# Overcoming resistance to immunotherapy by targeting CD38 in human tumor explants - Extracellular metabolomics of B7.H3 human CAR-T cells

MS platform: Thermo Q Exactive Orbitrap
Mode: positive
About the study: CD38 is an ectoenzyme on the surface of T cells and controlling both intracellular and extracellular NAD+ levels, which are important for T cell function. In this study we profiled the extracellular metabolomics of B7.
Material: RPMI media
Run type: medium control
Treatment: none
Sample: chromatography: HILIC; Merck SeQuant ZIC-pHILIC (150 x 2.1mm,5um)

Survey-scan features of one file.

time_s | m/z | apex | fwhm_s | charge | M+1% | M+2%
290 | 112.087 | 3.3e6 | 5 | - | - | -
290 | 727.208 | 2.4e6 | 23 | 1 | 44 | -
290 | 128.053 | 2.4e6 | 28 | - | - | -
290 | 114.037 | 2.4e6 | 23 | - | - | -
290 | 166.077 | 2.2e6 | 14 | - | - | -
290 | 98.071 | 2.1e6 | 9 | - | - | -
290 | 311.132 | 1.7e6 | 39 | - | - | -
290 | 77.039 | 1.4e6 | 14 | - | - | -
290 | 597.205 | 1.3e6 | 21 | - | - | -
290 | 518.196 | 1.1e6 | 16 | - | - | -
290 | 120.047 | 1.0e6 | 18 | - | - | -
290 | 79.054 | 6.8e5 | 15 | - | - | -
290 | 204.123 | 5.9e5 | 10 | - | - | -
290 | 314.110 | 4.4e5 | 32 | - | - | -
291 | 207.113 | 2.8e6 | 17 | - | - | -
291 | 250.092 | 2.5e6 | 21 | - | - | -
291 | 91.054 | 2.1e6 | 20 | - | - | -
291 | 199.085 | 1.5e6 | 39 | - | - | -
291 | 248.150 | 1.5e6 | 39 | - | - | -
291 | 166.031 | 1.4e6 | 14 | - | - | -
291 | 148.076 | 9.3e5 | 18 | - | - | -
291 | 706.228 | 7.2e5 | 24 | 1 | 43 | -
291 | 420.202 | 5.0e5 | 17 | - | - | -
293 | 278.114 | 1.7e6 | 15 | - | - | -
293 | 119.073 | 1.2e6 | 11 | - | - | -
293 | 152.108 | 8.7e5 | 18 | - | - | -
293 | 290.087 | 7.7e5 | 15 | - | - | -
293 | 561.209 | 7.5e5 | 17 | - | - | -
293 | 481.175 | 7.0e5 | 14 | - | - | -
293 | 182.081 | 4.9e5 | 15 | - | - | -
293 | 91.053 | 4.8e5 | 25 | - | - | -
293 | 93.070 | 4.0e5 | 21 | - | - | -
294 | 550.198 | 2.4e6 | 17 | 1 | 29 | -
294 | 311.123 | 2.1e6 | 30 | 1 | 25 | -
294 | 325.155 | 1.6e6 | 26 | 1 | 35 | -
294 | 263.121 | 1.0e6 | 28 | - | - | -
294 | 417.109 | 7.6e5 | 8 | - | - | -
294 | 102.046 | 7.3e5 | 15 | - | - | -
294 | 88.278 | 5.3e5 | 30 | - | - | -
294 | 598.208 | 4.4e5 | 11 | - | - | -
295 | 120.071 | 7.4e5 | 13 | - | - | -
295 | 464.162 | 7.1e5 | 17 | - | - | -
295 | 169.084 | 5.6e5 | 15 | - | - | -
295 | 270.109 | 5.4e5 | 21 | - | - | -
295 | 172.116 | 4.9e5 | 6 | - | - | -
296 | 230.114 | 1.9e6 | 22 | - | - | -
296 | 210.050 | 1.4e6 | 21 | - | - | -
296 | 150.063 | 1.2e6 | 10 | - | - | -
296 | 158.090 | 8.7e5 | 11 | - | - | -
296 | 105.070 | 6.8e5 | 17 | - | - | -
296 | 181.080 | 5.4e5 | 38 | - | - | -
297 | 121.078 | 2.4e6 | 8 | - | - | -
297 | 174.058 | 1.8e6 | 31 | - | - | -
297 | 124.085 | 1.1e6 | 13 | - | - | -
297 | 404.218 | 8.0e5 | 24 | - | - | -
297 | 217.064 | 7.7e5 | 26 | - | - | -
297 | 250.191 | 6.6e5 | 22 | - | - | -
297 | 177.103 | 6.4e5 | 25 | - | - | -
297 | 120.094 | 6.4e5 | 15 | - | - | -
297 | 114.073 | 6.1e5 | 9 | - | - | -
297 | 192.102 | 5.8e5 | 18 | - | - | -
297 | 352.935 | 4.5e5 | 13 | - | - | -
297 | 189.070 | 4.3e5 | 30 | - | - | -
297 | 120.069 | 4.2e5 | 10 | - | - | -
298 | 356.116 | 2.7e6 | 26 | - | - | -
298 | 331.109 | 2.6e6 | 40 | - | - | -
298 | 347.137 | 7.2e5 | 21 | - | - | -
298 | 168.138 | 5.1e5 | 28 | - | - | -
298 | 370.161 | 4.9e5 | 9 | - | - | -
298 | 259.137 | 4.8e5 | 24 | - | - | -
298 | 162.039 | 4.8e5 | 21 | - | - | -
298 | 352.942 | 3.9e5 | 42 | - | - | -
298 | 253.131 | 3.8e5 | 23 | - | - | -
300 | 560.207 | 2.5e6 | 18 | - | - | -
300 | 104.071 | 2.5e6 | 6 | - | - | -
300 | 268.133 | 9.8e5 | 23 | - | - | -
300 | 166.111 | 7.4e5 | 16 | - | - | -
301 | 311.160 | 3.8e5 | 9 | - | - | -
302 | 332.112 | 6.3e5 | 34 | - | - | -
302 | 158.093 | 5.8e5 | 21 | - | - | -
302 | 155.045 | 4.7e5 | 16 | - | - | -
302 | 687.214 | 4.1e5 | 15 | - | - | -
303 | 325.122 | 1.4e6 | 36 | - | - | -
303 | 173.045 | 1.3e6 | 25 | - | - | -
303 | 200.092 | 1.0e6 | 57 | - | - | -
303 | 234.149 | 9.9e5 | 29 | - | - | -
303 | 222.080 | 6.1e5 | 34 | - | - | -
304 | 199.072 | 6.8e5 | 23 | - | - | -
304 | 347.104 | 4.8e5 | 22 | - | - | -
304 | 251.124 | 4.3e5 | 13 | - | - | -
304 | 257.129 | 3.9e5 | 10 | - | - | -
304 | 197.092 | 3.8e5 | 11 | - | - | -
304 | 229.108 | 3.7e5 | 10 | - | - | -
304 | 352.939 | 3.7e5 | 10 | - | - | -
304 | 301.103 | 3.6e5 | 14 | - | - | -
305 | 245.113 | 3.4e6 | 22 | - | - | -
305 | 296.160 | 1.9e6 | 32 | - | - | -
305 | 155.034 | 1.2e6 | 21 | - | - | -
305 | 320.151 | 8.2e5 | 18 | - | - | -
305 | 273.108 | 7.7e5 | 24 | - | - | -
305 | 194.093 | 7.0e5 | 18 | - | - | -
305 | 329.093 | 6.8e5 | 52 | - | - | -
305 | 231.149 | 4.1e5 | 38 | - | - | -
306 | 160.061 | 9.4e5 | 21 | - | - | -
306 | 183.077 | 6.9e5 | 22 | - | - | -
306 | 189.124 | 6.8e5 | 51 | - | - | -
306 | 398.128 | 6.8e5 | 43 | - | - | -
306 | 340.114 | 5.1e5 | 45 | - | - | -
306 | 200.103 | 4.2e5 | 18 | - | - | -
308 | 137.082 | 2.7e6 | 9 | - | - | -
308 | 151.098 | 2.1e6 | 7 | - | - | -
308 | 207.124 | 2.1e6 | 5 | - | - | -
308 | 230.139 | 2.0e6 | 32 | - | - | -
308 | 193.109 | 1.7e6 | 7 | - | - | -
308 | 136.087 | 1.6e6 | 6 | - | - | -
308 | 307.111 | 1.5e6 | 43 | - | - | -
308 | 179.093 | 1.4e6 | 6 | - | - | -
308 | 175.098 | 1.4e6 | 7 | - | - | -
308 | 243.098 | 1.2e6 | 5 | - | - | -
308 | 163.098 | 1.2e6 | 10 | - | - | -
308 | 123.067 | 1.2e6 | 7 | - | - | -
308 | 232.119 | 1.0e6 | 14 | - | - | -
308 | 149.082 | 9.8e5 | 7 | - | - | -
308 | 209.103 | 9.3e5 | 15 | - | - | -
308 | 176.071 | 7.1e5 | 8 | - | - | -
308 | 151.087 | 7.0e5 | 15 | - | - | -
308 | 415.098 | 6.5e5 | 33 | - | - | -
308 | 246.135 | 5.4e5 | 10 | - | - | -
308 | 165.066 | 5.3e5 | 16 | - | - | -
308 | 250.119 | 5.3e5 | 12 | - | - | -
308 | 152.093 | 4.7e5 | 16 | - | - | -
308 | 234.097 | 4.6e5 | 37 | - | - | -
308 | 153.077 | 4.2e5 | 11 | - | - | -
308 | 241.119 | 3.9e5 | 8 | - | - | -
308 | 157.097 | 3.8e5 | 17 | - | - | -
308 | 254.114 | 3.8e5 | 21 | - | - | -
309 | 201.124 | 2.3e6 | 17 | 1 | 15 | -
309 | 111.055 | 1.5e6 | 40 | - | - | -
309 | 129.066 | 1.5e6 | 20 | - | - | -
309 | 168.113 | 1.3e6 | 18 | - | - | -
309 | 114.055 | 1.1e6 | 18 | - | - | -
309 | 214.091 | 9.3e5 | 28 | - | - | -
309 | 273.119 | 5.4e5 | 18 | - | - | -
309 | 283.140 | 3.7e5 | 18 | - | - | -
310 | 186.076 | 3.5e6 | 18 | - | - | -
310 | 258.134 | 2.6e6 | 29 | - | - | -
310 | 312.152 | 6.1e5 | 16 | - | - | -
310 | 212.128 | 4.3e5 | 14 | - | - | -
310 | 100.076 | 4.2e5 | 21 | - | - | -
310 | 282.118 | 3.9e5 | 17 | - | - | -
311 | 123.081 | 1.4e6 | 14 | - | - | -
311 | 240.098 | 1.2e6 | 26 | - | - | -
311 | 189.074 | 8.5e5 | 14 | - | - | -
311 | 142.069 | 8.3e5 | 14 | - | - | -
311 | 510.225 | 7.5e5 | 16 | - | - | -
311 | 256.093 | 6.6e5 | 34 | - | - | -
311 | 168.066 | 5.4e5 | 16 | - | - | -
311 | 347.145 | 4.2e5 | 22 | - | - | -
311 | 283.122 | 3.7e5 | 54 | - | - | -
312 | 291.119 | 3.4e6 | 16 | - | - | -
312 | 139.098 | 1.9e6 | 16 | - | - | -
312 | 242.114 | 1.3e6 | 20 | - | - | -
312 | 156.066 | 9.9e5 | 20 | - | - | -
312 | 294.172 | 6.8e5 | 26 | - | - | -
312 | 74.097 | 4.3e5 | 28 | - | - | -
312 | 320.134 | 4.0e5 | 24 | - | - | -
312 | 211.108 | 3.6e5 | 20 | - | - | -
313 | 167.082 | 2.0e6 | 15 | - | - | -
313 | 240.109 | 1.2e6 | 10 | - | - | -
313 | 314.088 | 1.1e6 | 9 | - | - | -
313 | 195.077 | 9.8e5 | 16 | - | - | -
313 | 273.084 | 8.2e5 | 10 | - | - | -
313 | 278.149 | 7.0e5 | 26 | - | - | -
313 | 132.066 | 5.1e5 | 25 | - | - | -
313 | 248.094 | 4.9e5 | 12 | - | - | -
313 | 327.119 | 4.8e5 | 13 | - | - | -
313 | 146.980 | 4.2e5 | 26 | - | - | -
313 | 189.087 | 3.6e5 | 14 | - | - | -
314 | 228.098 | 3.0e6 | 12 | 1 | 11 | -
314 | 201.087 | 1.9e6 | 18 | - | - | -
314 | 124.063 | 1.8e6 | 15 | - | - | -
314 | 295.066 | 1.3e6 | 14 | - | - | -
314 | 144.066 | 1.2e6 | 22 | - | - | -
314 | 119.035 | 8.8e5 | 16 | - | - | -
314 | 203.075 | 8.3e5 | 14 | - | - | -
314 | 294.137 | 8.1e5 | 29 | - | - | -
314 | 128.954 | 6.2e5 | 20 | - | - | -
314 | 138.055 | 6.1e5 | 24 | - | - | -
314 | 313.092 | 5.4e5 | 9 | - | - | -
314 | 109.101 | 5.3e5 | 24 | - | - | -
314 | 178.072 | 5.2e5 | 18 | - | - | -
314 | 308.117 | 4.8e5 | 31 | - | - | -
314 | 211.072 | 4.6e5 | 21 | - | - | -
314 | 168.064 | 4.5e5 | 21 | - | - | -
314 | 110.035 | 4.4e5 | 15 | - | - | -
314 | 455.189 | 4.4e5 | 10 | - | - | -
316 | 124.087 | 3.5e6 | 17 | - | - | -
316 | 130.159 | 3.2e6 | 24 | 1 | 11 | -
316 | 140.082 | 3.2e6 | 5 | - | - | -
316 | 98.071 | 3.0e6 | 7 | - | - | -
